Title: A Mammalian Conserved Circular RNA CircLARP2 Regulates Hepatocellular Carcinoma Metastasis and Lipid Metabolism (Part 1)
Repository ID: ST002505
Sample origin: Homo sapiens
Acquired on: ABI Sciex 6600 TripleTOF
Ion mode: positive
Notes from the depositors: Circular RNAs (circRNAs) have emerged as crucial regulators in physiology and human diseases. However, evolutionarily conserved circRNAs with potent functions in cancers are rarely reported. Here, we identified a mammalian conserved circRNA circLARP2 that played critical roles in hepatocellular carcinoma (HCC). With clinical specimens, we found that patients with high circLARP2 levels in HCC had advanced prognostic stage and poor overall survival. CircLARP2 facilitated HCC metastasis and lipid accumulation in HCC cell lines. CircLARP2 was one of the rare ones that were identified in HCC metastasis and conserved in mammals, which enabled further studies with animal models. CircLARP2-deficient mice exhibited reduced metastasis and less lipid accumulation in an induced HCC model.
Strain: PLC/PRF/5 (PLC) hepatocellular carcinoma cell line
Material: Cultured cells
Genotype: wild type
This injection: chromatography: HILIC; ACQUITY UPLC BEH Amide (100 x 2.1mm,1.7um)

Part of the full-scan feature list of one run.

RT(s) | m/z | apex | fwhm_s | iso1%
1111 | 1052.9373 | 1.3e6 | 8 | 100
1112 | 743.6652 | 3.8e6 | 4 | 50
1112 | 282.2787 | 1.9e6 | 166 | -
1113 | 1028.9567 | 1.8e7 | 6 | 68
1113 | 1056.9863 | 3.4e6 | 7 | 70
1113 | 1033.9130 | 2.7e6 | 5 | 68
1113 | 949.8518 | 2.0e6 | 4 | 60
1113 | 1054.9736 | 1.8e6 | 5 | 77
1113 | 729.6756 | 1.8e6 | 5 | 67
1113 | 996.9335 | 1.4e6 | 5 | -
1114 | 923.8391 | 1.7e6 | 4 | 83
1115 | 703.6596 | 6.7e6 | 6 | 55
1115 | 1007.8964 | 6.2e6 | 5 | 72
1115 | 974.9472 | 5.8e6 | 5 | 64
1115 | 972.9306 | 5.1e6 | 7 | 74
1115 | 981.8804 | 4.9e6 | 5 | 73
1115 | 677.6462 | 3.0e6 | 5 | 46
1115 | 1023.8705 | 1.3e6 | 5 | 84
1116 | 673.6480 | 1.2e7 | 5 | 47
1116 | 950.9071 | 8.3e6 | 5 | 54
1116 | 951.8681 | 6.5e6 | 4 | 63
1116 | 564.5422 | 4.1e6 | 7 | -
1116 | 929.8879 | 2.5e6 | 6 | 58
1116 | 1539.4522 | 1.7e6 | 5 | 117
1116 | 591.5344 | 1.7e6 | 8 | 35
1116 | 799.6718 | 1.6e6 | 4 | 48
1116 | 941.8296 | 1.3e6 | 4 | -
1117 | 925.8535 | 9.7e6 | 5 | 61
1117 | 537.5234 | 9.6e6 | 5 | 33
1117 | 675.6625 | 4.6e6 | 5 | 59
1117 | 1518.3888 | 4.0e6 | 5 | 127
1117 | 903.8726 | 3.7e6 | 4 | 63
1117 | 1286.0063 | 2.6e6 | 7 | 96
1117 | 635.5967 | 1.9e6 | 12 | 59
1117 | 763.6588 | 1.4e6 | 5 | 74
1118 | 1513.4361 | 1.7e7 | 5 | 113
1118 | 565.5548 | 6.7e6 | 5 | 39
1118 | 1071.0006 | 5.9e6 | 6 | 66
1118 | 1068.9877 | 5.6e6 | 6 | 94
1118 | 735.7003 | 4.7e6 | 5 | 58
1118 | 1047.9285 | 4.1e6 | 6 | 64
1118 | 1130.0600 | 4.0e6 | 5 | 81
1118 | 313.2882 | 3.7e6 | 6 | 27
1118 | 773.6561 | 3.5e6 | 6 | 55
1118 | 338.3412 | 2.9e6 | 182 | 31
1118 | 261.2573 | 2.8e6 | 4 | -
1118 | 1309.0810 | 2.5e6 | 5 | 91
1118 | 217.1067 | 2.4e6 | 195 | -
1118 | 761.7174 | 2.3e6 | 5 | 59
1118 | 899.8381 | 2.3e6 | 5 | 48
1118 | 806.7735 | 2.2e6 | 4 | 53
1118 | 1264.0238 | 2.2e6 | 5 | 84
1118 | 535.5078 | 1.9e6 | 5 | 40
1118 | 594.5892 | 1.7e6 | 5 | -
1118 | 1079.9538 | 1.5e6 | 4 | -
1118 | 1492.3732 | 1.4e7 | 6 | 102
1118 | 677.6202 | 1.3e7 | 6 | 50
1118 | 243.2104 | 1.2e7 | 6 | 21
1118 | 257.2259 | 1.0e7 | 6 | 22
1118 | 287.2728 | 9.9e6 | 6 | 22
1118 | 215.1791 | 9.5e6 | 5 | 22
1118 | 259.2416 | 8.5e6 | 5 | 21
1118 | 894.8832 | 7.8e6 | 5 | 67
1118 | 229.1947 | 5.7e6 | 6 | 22
1118 | 247.2416 | 5.4e6 | 6 | -
1118 | 743.6904 | 5.1e6 | 6 | 59
1118 | 273.2571 | 5.1e6 | 6 | 20
1118 | 203.1792 | 5.0e6 | 6 | 15
1118 | 201.1635 | 4.9e6 | 6 | 24
1118 | 233.2259 | 4.7e6 | 6 | 25
1118 | 219.2104 | 4.3e6 | 5 | 23
1118 | 217.1948 | 4.2e6 | 6 | 19
1118 | 1470.3950 | 3.5e6 | 6 | 111
1118 | 245.2260 | 2.9e6 | 5 | -
1118 | 205.1947 | 2.4e6 | 6 | -
1118 | 895.6803 | 2.1e6 | 5 | 52
1118 | 327.3038 | 2.1e6 | 5 | -
1118 | 299.2727 | 2.0e6 | 5 | -
1118 | 1365.1451 | 2.0e6 | 5 | 121
1118 | 391.2837 | 1.7e6 | 194 | -
1118 | 255.2102 | 1.7e6 | 6 | -
1118 | 747.6999 | 1.6e6 | 4 | -
1118 | 271.2415 | 1.5e6 | 5 | -
1118 | 1078.9511 | 1.3e6 | 5 | -
1118 | 877.8565 | 1.3e6 | 3 | 59
1119 | 367.3352 | 5.1e6 | 7 | -
1119 | 520.5082 | 2.3e6 | 193 | -
1119 | 285.2571 | 2.1e6 | 6 | -
1120 | 1461.4046 | 1.5e7 | 4 | 114
1120 | 651.6055 | 1.3e7 | 5 | 48
1120 | 623.5752 | 9.3e6 | 6 | 58
1120 | 950.8871 | 8.7e6 | 3 | 70
1120 | 631.5651 | 7.0e6 | 6 | 38
1120 | 1101.0500 | 3.9e6 | 5 | 81
1120 | 955.8438 | 3.0e6 | 5 | 62
1120 | 1087.0341 | 2.5e6 | 10 | 85
1120 | 695.5755 | 1.6e6 | 6 | 60
1120 | 961.9388 | 1.5e6 | 7 | -
1120 | 687.6634 | 1.4e6 | 5 | -
1120 | 1686.5852 | 1.3e6 | 6 | 80
1120 | 1021.9121 | 1.8e7 | 5 | 60
1120 | 856.7891 | 5.8e6 | 5 | 67
1120 | 606.5529 | 3.7e6 | 6 | -
1120 | 1075.0349 | 3.2e6 | 6 | 74
1120 | 1037.8853 | 2.9e6 | 5 | 65
1120 | 1466.3590 | 2.5e6 | 4 | 143
1120 | 861.7427 | 2.2e6 | 5 | 53
1120 | 849.7719 | 1.9e6 | 60 | -
1120 | 580.5375 | 1.6e6 | 6 | -
1120 | 960.9374 | 1.5e6 | 7 | -
1121 | 691.6585 | 1.6e7 | 5 | 48
1121 | 995.8963 | 1.5e7 | 5 | 72
1121 | 1011.8691 | 2.3e6 | 5 | 86
1121 | 1061.0166 | 2.2e6 | 7 | 67
1121 | 1435.3897 | 1.8e6 | 4 | 110
1121 | 731.6651 | 1.3e6 | 4 | -
1121 | 726.7116 | 1.2e6 | 4 | 57
1122 | 383.3665 | 1.2e7 | 7 | 32
1122 | 882.8041 | 6.1e6 | 5 | 65
1122 | 661.6482 | 3.7e6 | 6 | 53
1122 | 969.8802 | 3.5e6 | 6 | 75
1122 | 934.9178 | 2.7e6 | 6 | 62
1122 | 887.7599 | 2.2e6 | 6 | 68
1122 | 301.2884 | 1.7e6 | 9 | -
1122 | 419.3149 | 1.6e6 | 186 | 31
1122 | 939.8705 | 1.2e6 | 5 | 76
1123 | 1056.9888 | 3.8e6 | 7 | 82
1123 | 797.7118 | 2.3e6 | 7 | 67
1123 | 1501.4370 | 2.1e6 | 5 | 111
1123 | 635.6325 | 2.1e6 | 6 | 50
1123 | 1475.4208 | 1.5e6 | 5 | 111
1123 | 890.8907 | 1.4e6 | 6 | 64
1123 | 1506.3896 | 1.4e6 | 4 | 92
1123 | 1118.0603 | 1.2e6 | 5 | 66
1124 | 381.3508 | 4.2e6 | 6 | 29
1125 | 1030.9719 | 1.0e7 | 7 | 70
1125 | 771.6971 | 9.6e6 | 6 | 58
1125 | 766.7422 | 3.6e6 | 6 | 65
1125 | 1516.4554 | 2.3e6 | 5 | -
1125 | 1000.9624 | 2.3e6 | 6 | 74
1125 | 1521.4107 | 1.5e6 | 5 | -
1125 | 951.8707 | 1.3e6 | 6 | -
1126 | 1004.9547 | 1.1e7 | 5 | 65
1126 | 974.9461 | 1.0e7 | 6 | 74
1126 | 701.6794 | 5.7e6 | 5 | 48
1126 | 979.8994 | 3.8e6 | 5 | 71
1126 | 1002.9784 | 3.4e6 | 5 | 64
1126 | 978.9380 | 2.9e6 | 5 | 57
1126 | 1009.9115 | 1.5e6 | 5 | 65
1126 | 1035.9267 | 1.5e6 | 6 | 82
1126 | 957.9192 | 1.2e6 | 5 | 54
1127 | 948.9304 | 1.7e7 | 5 | 73
1127 | 953.8855 | 9.2e6 | 5 | 66
1127 | 976.9597 | 8.0e6 | 6 | 54
1127 | 563.5391 | 7.5e6 | 7 | -
1127 | 565.5548 | 3.1e6 | 7 | 45
1127 | 1099.0322 | 2.1e6 | 6 | -
1127 | 1097.0193 | 2.0e6 | 7 | 93
1127 | 931.9041 | 1.9e6 | 5 | 62
1128 | 1071.0035 | 1.2e7 | 6 | 84
1128 | 537.5235 | 6.9e6 | 6 | 37
1128 | 1263.1862 | 2.8e6 | 5 | 97
1128 | 1075.9601 | 1.4e6 | 6 | 79
1129 | 649.6482 | 1.6e7 | 5 | 49
1129 | 649.5910 | 8.4e6 | 6 | 44
1129 | 922.9148 | 7.7e6 | 6 | 69
1129 | 1049.9437 | 3.7e6 | 5 | 61
1129 | 927.8695 | 3.3e6 | 5 | 58
1129 | 705.6517 | 2.8e6 | 5 | 59
1129 | 677.6194 | 1.5e6 | 6 | -
1129 | 811.7264 | 1.3e6 | 6 | 61
1130 | 1548.4358 | 7.6e6 | 5 | 116
1130 | 745.7057 | 2.7e6 | 5 | 60
1130 | 621.5595 | 2.1e6 | 6 | 48
1130 | 633.5811 | 1.3e6 | 8 | -
1130 | 806.7739 | 1.3e6 | 5 | 76
1131 | 808.7889 | 4.2e6 | 6 | 69
1131 | 623.5752 | 3.9e6 | 6 | 41
1131 | 1023.9277 | 2.9e6 | 6 | 84
1131 | 763.7313 | 2.8e6 | 6 | 61
1131 | 719.6897 | 2.8e6 | 5 | 55
1131 | 801.6870 | 2.7e6 | 6 | 51
1131 | 978.9186 | 2.4e6 | 5 | 66
1132 | 992.9554 | 9.6e6 | 5 | 69
1132 | 1132.0756 | 9.4e6 | 5 | 94
1132 | 243.2103 | 4.8e6 | 7 | 20
1132 | 257.2259 | 4.6e6 | 7 | 20
1132 | 287.2727 | 3.8e6 | 8 | 21
1132 | 215.1791 | 3.8e6 | 7 | 16
1132 | 259.2416 | 3.3e6 | 7 | 28
1132 | 201.1634 | 2.4e6 | 7 | 15
1132 | 273.2570 | 2.4e6 | 7 | 28
1132 | 229.1946 | 2.4e6 | 7 | -
1132 | 689.6796 | 2.0e6 | 5 | 43
1132 | 233.2259 | 2.0e6 | 7 | 21
1132 | 962.9503 | 1.9e6 | 6 | 54
1132 | 203.1791 | 1.9e6 | 7 | -
1132 | 217.1947 | 1.6e6 | 9 | 21
1132 | 219.2103 | 1.5e6 | 7 | -
1132 | 1085.0209 | 1.4e6 | 5 | 81
